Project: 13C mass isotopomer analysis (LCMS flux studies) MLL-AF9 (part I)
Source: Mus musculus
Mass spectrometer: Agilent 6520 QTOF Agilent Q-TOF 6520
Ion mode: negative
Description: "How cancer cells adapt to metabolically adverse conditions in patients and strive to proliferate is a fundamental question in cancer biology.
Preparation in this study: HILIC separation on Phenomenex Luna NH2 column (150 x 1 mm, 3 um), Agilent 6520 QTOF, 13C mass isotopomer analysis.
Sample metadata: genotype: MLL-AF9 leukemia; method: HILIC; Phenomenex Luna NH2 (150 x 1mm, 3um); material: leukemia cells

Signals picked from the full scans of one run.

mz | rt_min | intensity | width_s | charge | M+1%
796.536 | 3.17 | 1.0e4 | 27 | - | -
492.344 | 3.17 | 6.0e3 | 16 | - | -
399.309 | 3.17 | 5.3e3 | 13 | 1 | 32
299.258 | 3.19 | 6.7e3 | 15 | 1 | 25
305.246 | 3.19 | 5.2e3 | 12 | - | -
207.138 | 3.21 | 8.6e3 | 11 | 1 | 14
363.325 | 3.21 | 5.7e3 | 12 | 1 | 32
401.324 | 3.21 | 5.2e3 | 17 | 1 | 29
281.247 | 3.22 | 8.0e4 | 12 | 1 | 20
319.239 | 3.22 | 6.3e3 | 12 | 1 | 23
283.263 | 3.24 | 8.3e5 | 12 | 1 | 18
373.294 | 3.24 | 3.2e4 | 14 | 1 | 27
719.486 | 3.24 | 7.6e3 | 16 | 1 | 45
279.231 | 3.26 | 5.4e4 | 12 | 1 | 21
745.501 | 3.26 | 2.3e4 | 18 | 1 | 47
269.247 | 3.26 | 1.3e4 | 13 | 1 | 23
379.251 | 3.26 | 8.1e3 | 12 | - | -
311.294 | 3.27 | 1.1e4 | 14 | 1 | 25
351.219 | 3.31 | 5.6e3 | 14 | 1 | 25
255.232 | 3.32 | 5.4e5 | 13 | 1 | 17
351.221 | 3.32 | 5.4e3 | 14 | 1 | 26
771.517 | 3.34 | 4.7e4 | 18 | 1 | 49
768.549 | 3.34 | 5.7e3 | 90 | - | -
253.216 | 3.36 | 1.2e4 | 13 | 1 | 19
797.539 | 3.36 | 6.6e3 | 31 | - | -
473.383 | 3.37 | 7.0e3 | 30 | - | -
449.339 | 3.39 | 2.4e4 | 35 | 1 | 29
726.542 | 3.39 | 8.5e3 | 99 | - | -
278.054 | 3.39 | 5.8e3 | 31 | - | -
256.058 | 3.39 | 5.4e3 | 54 | - | -
365.341 | 3.41 | 7.6e3 | 18 | 1 | 26
824.575 | 3.41 | 7.2e3 | 83 | - | -
241.216 | 3.42 | 1.2e4 | 14 | 1 | 20
822.571 | 3.44 | 1.7e4 | 54 | - | -
555.273 | 3.44 | 5.1e3 | 14 | 1 | 33
511.302 | 3.46 | 1.3e4 | 16 | 1 | 32
227.200 | 3.47 | 3.2e4 | 15 | 1 | 17
509.287 | 3.49 | 1.2e4 | 15 | 1 | 27
712.471 | 3.52 | 7.1e3 | 32 | 1 | 47
507.272 | 3.54 | 5.4e3 | 16 | - | -
483.271 | 3.57 | 1.5e4 | 17 | 1 | 26
823.574 | 3.57 | 8.7e3 | 55 | - | -
213.185 | 3.62 | 6.5e3 | 18 | 1 | 21
738.487 | 3.66 | 8.5e3 | 34 | - | -
217.029 | 3.67 | 2.1e4 | 51 | - | -
215.032 | 3.69 | 5.5e4 | 52 | - | -
243.159 | 3.69 | 6.7e3 | 17 | - | -
199.169 | 3.72 | 6.7e3 | 19 | - | -
719.485 | 3.77 | 9.3e3 | 20 | 1 | 42
764.502 | 3.86 | 8.9e3 | 51 | - | -
745.502 | 3.87 | 1.6e4 | 25 | 1 | 46
130.086 | 3.91 | 6.0e4 | 34 | 1 | 8
747.516 | 3.94 | 1.0e4 | 32 | 1 | 45
773.532 | 3.97 | 1.9e4 | 35 | 1 | 47
171.138 | 4.07 | 7.7e3 | 27 | - | -
367.356 | 4.19 | 6.5e3 | 31 | - | -
157.122 | 4.31 | 2.9e4 | 27 | - | -
335.221 | 4.37 | 5.7e3 | 29 | 1 | 23
405.154 | 4.39 | 3.7e4 | 66 | - | -
790.518 | 4.41 | 6.0e3 | 56 | - | -
466.167 | 4.42 | 7.0e3 | 36 | - | -
465.167 | 4.49 | 2.0e4 | 63 | - | -
289.100 | 4.49 | 1.5e4 | 27 | - | -
369.067 | 4.49 | 5.5e3 | 26 | - | -
525.142 | 4.52 | 5.7e3 | 52 | - | -
192.048 | 4.54 | 7.2e4 | 27 | 1 | 15
333.090 | 4.54 | 6.0e4 | 27 | 1 | 19
600.233 | 4.54 | 6.6e3 | 63 | - | -
143.107 | 4.54 | 6.4e3 | 34 | - | -
271.100 | 4.56 | 5.3e3 | 71 | - | -
599.231 | 4.59 | 1.2e4 | 66 | - | -
285.098 | 4.59 | 7.6e3 | 69 | - | -
407.155 | 4.59 | 5.2e3 | 64 | - | -
406.157 | 4.61 | 1.3e4 | 63 | - | -
116.071 | 4.66 | 5.8e3 | 38 | - | -
164.071 | 4.72 | 1.8e4 | 25 | 1 | 13
203.082 | 4.92 | 6.6e3 | 19 | 1 | 13
857.518 | 4.94 | 6.0e4 | 31 | 1 | 51
883.534 | 4.96 | 3.5e4 | 35 | 1 | 52
747.518 | 5.04 | 7.8e4 | 35 | 1 | 44
721.501 | 5.04 | 9.5e3 | 36 | 1 | 47
600.322 | 5.07 | 1.5e4 | 34 | 1 | 26
597.303 | 5.09 | 8.5e3 | 35 | 1 | 38
619.287 | 5.09 | 6.5e3 | 35 | - | -
749.525 | 5.12 | 1.0e4 | 43 | - | -
807.503 | 5.14 | 1.8e4 | 33 | 1 | 50
599.319 | 5.16 | 4.8e4 | 34 | - | -
859.533 | 5.16 | 3.6e4 | 40 | - | -
571.288 | 5.16 | 9.0e3 | 43 | - | -
687.552 | 5.16 | 6.2e3 | 42 | 1 | 46
737.536 | 5.21 | 6.4e4 | 45 | - | -
833.518 | 5.21 | 6.3e4 | 33 | 1 | 49
860.538 | 5.22 | 1.7e4 | 37 | 1 | 31
182.012 | 5.24 | 7.8e3 | 38 | - | -
738.539 | 5.27 | 2.6e4 | 49 | - | -
761.578 | 5.27 | 1.6e4 | 38 | 1 | 51
773.533 | 5.29 | 2.5e4 | 39 | 1 | 51
739.543 | 5.31 | 3.1e4 | 56 | - | -
479.368 | 5.32 | 5.1e3 | 39 | - | -
215.032 | 5.34 | 1.1e4 | 49 | - | -
477.370 | 5.37 | 1.3e4 | 40 | - | -
869.554 | 5.37 | 1.3e4 | 41 | 1 | 56
843.540 | 5.39 | 9.6e3 | 50 | 1 | 48
734.534 | 5.44 | 8.3e4 | 53 | 1 | 45
135.030 | 5.49 | 8.0e4 | 29 | 1 | 7
775.547 | 5.49 | 9.2e3 | 65 | - | -
763.588 | 5.49 | 6.6e3 | 53 | - | -
871.543 | 5.57 | 5.9e3 | 48 | - | -
114.055 | 5.59 | 9.6e3 | 36 | - | -
776.548 | 5.62 | 5.7e3 | 69 | - | -
596.475 | 5.64 | 8.5e3 | 47 | - | -
741.532 | 5.71 | 9.6e3 | 63 | - | -
846.646 | 5.72 | 5.0e3 | 175 | - | -
656.574 | 5.76 | 1.0e4 | 177 | 1 | 51
742.517 | 5.77 | 7.5e3 | 47 | - | -
740.523 | 5.82 | 1.7e4 | 73 | - | -
717.436 | 5.87 | 1.1e4 | 51 | - | -
996.013 | 5.91 | 2.3e4 | 4 | 1 | 20
805.985 | 5.91 | 9.7e3 | 4 | - | -
764.552 | 5.91 | 6.0e3 | 53 | 1 | 48
910.553 | 5.94 | 5.3e3 | 40 | - | -
558.464 | 5.94 | 5.1e3 | 56 | - | -
715.434 | 5.96 | 2.4e4 | 52 | 1 | 48
909.550 | 6.01 | 9.8e3 | 37 | - | -
716.515 | 6.01 | 5.5e3 | 27 | - | -
766.516 | 6.04 | 4.4e4 | 51 | 1 | 45
686.612 | 6.04 | 6.7e3 | 230 | 1 | 51
840.575 | 6.09 | 5.2e3 | 44 | - | -
791.563 | 6.11 | 7.1e3 | 53 | - | -
208.065 | 6.11 | 6.3e3 | 26 | 1 | 15
790.560 | 6.21 | 1.4e4 | 54 | - | -
192.065 | 6.54 | 7.0e3 | 48 | - | -
130.050 | 6.56 | 2.8e4 | 49 | 1 | 8
268.076 | 6.56 | 1.1e4 | 46 | - | -
465.162 | 6.57 | 5.8e3 | 78 | - | -
888.567 | 6.62 | 6.3e3 | 34 | - | -
267.073 | 6.64 | 7.6e4 | 48 | - | -
885.551 | 6.66 | 1.5e5 | 91 | 1 | 52
794.532 | 6.66 | 2.9e4 | 71 | - | -
303.049 | 6.66 | 1.1e4 | 49 | - | -
836.538 | 6.69 | 1.9e4 | 103 | - | -
792.532 | 6.71 | 6.3e4 | 71 | - | -
135.031 | 6.72 | 7.8e3 | 50 | - | -
793.535 | 6.76 | 3.1e4 | 71 | - | -
795.534 | 6.76 | 1.1e4 | 74 | - | -
996.013 | 6.79 | 2.2e4 | 4 | 1 | 22
805.986 | 6.79 | 9.7e3 | 5 | - | -
835.534 | 6.81 | 4.1e4 | 99 | - | -
816.566 | 6.81 | 2.7e4 | 88 | 1 | 53
809.518 | 6.81 | 8.5e3 | 105 | - | -
837.541 | 6.81 | 6.3e3 | 101 | - | -
888.592 | 6.91 | 5.6e3 | 6 | - | -
842.578 | 6.96 | 7.3e3 | 104 | - | -
818.552 | 6.99 | 1.9e4 | 67 | 1 | 48
190.054 | 7.02 | 5.9e3 | 10 | 1 | 14
175.042 | 7.09 | 7.9e3 | 478 | - | -
166.017 | 7.12 | 9.4e3 | 11 | 1 | 9
292.071 | 7.24 | 1.2e4 | 45 | - | -
242.079 | 7.27 | 1.5e4 | 43 | 1 | 11
775.549 | 7.29 | 2.0e4 | 98 | - | -
861.550 | 7.31 | 8.7e4 | 89 | - | -
180.066 | 7.31 | 1.4e4 | 34 | 1 | 13
863.558 | 7.32 | 1.3e4 | 89 | 1 | 26
776.557 | 7.39 | 1.1e4 | 107 | - | -
862.554 | 7.42 | 4.3e4 | 89 | - | -
888.606 | 7.42 | 1.3e4 | 115 | 1 | 49
881.569 | 7.42 | 8.3e3 | 24 | 1 | 50
381.109 | 7.44 | 1.2e4 | 22 | 1 | 14
181.965 | 7.44 | 5.3e3 | 24 | - | -
676.460 | 7.46 | 7.0e3 | 92 | - | -
124.007 | 7.49 | 4.4e5 | 18 | 1 | 3
249.021 | 7.49 | 1.3e4 | 15 | - | -
271.003 | 7.51 | 1.4e4 | 16 | - | -
596.525 | 7.71 | 6.0e3 | 86 | - | -
572.481 | 7.79 | 2.9e5 | 86 | - | -
574.480 | 7.79 | 1.1e5 | 89 | - | -
575.482 | 7.84 | 3.6e4 | 88 | - | -
752.540 | 7.87 | 1.2e4 | 66 | 1 | 49
802.577 | 7.89 | 1.5e4 | 139 | - | -
573.484 | 7.92 | 1.1e5 | 86 | - | -
754.533 | 7.92 | 6.2e3 | 69 | 1 | 43
782.503 | 7.94 | 9.4e3 | 36 | 1 | 47
576.484 | 7.94 | 8.0e3 | 91 | - | -
803.580 | 8.02 | 7.5e3 | 135 | - | -
805.988 | 8.06 | 6.4e3 | 6 | - | -
659.537 | 8.11 | 1.0e4 | 110 | - | -
871.571 | 8.21 | 6.5e3 | 80 | - | -
300.038 | 8.22 | 1.8e4 | 24 | 1 | 12
270.975 | 8.26 | 7.8e3 | 31 | - | -
732.482 | 8.27 | 8.0e3 | 35 | 1 | 48
118.050 | 8.29 | 1.5e4 | 26 | - | -
738.508 | 8.34 | 1.3e4 | 119 | - | -
186.045 | 8.37 | 6.3e3 | 22 | - | -
216.067 | 8.39 | 1.3e4 | 19 | - | -
996.012 | 8.41 | 1.4e4 | 4 | 1 | 21
784.513 | 8.41 | 8.5e3 | 50 | - | -
805.987 | 8.41 | 6.2e3 | 4 | - | -
221.011 | 8.42 | 1.8e4 | 26 | 1 | 14
298.989 | 8.42 | 7.3e3 | 26 | - | -
186.112 | 8.44 | 9.7e3 | 29 | - | -
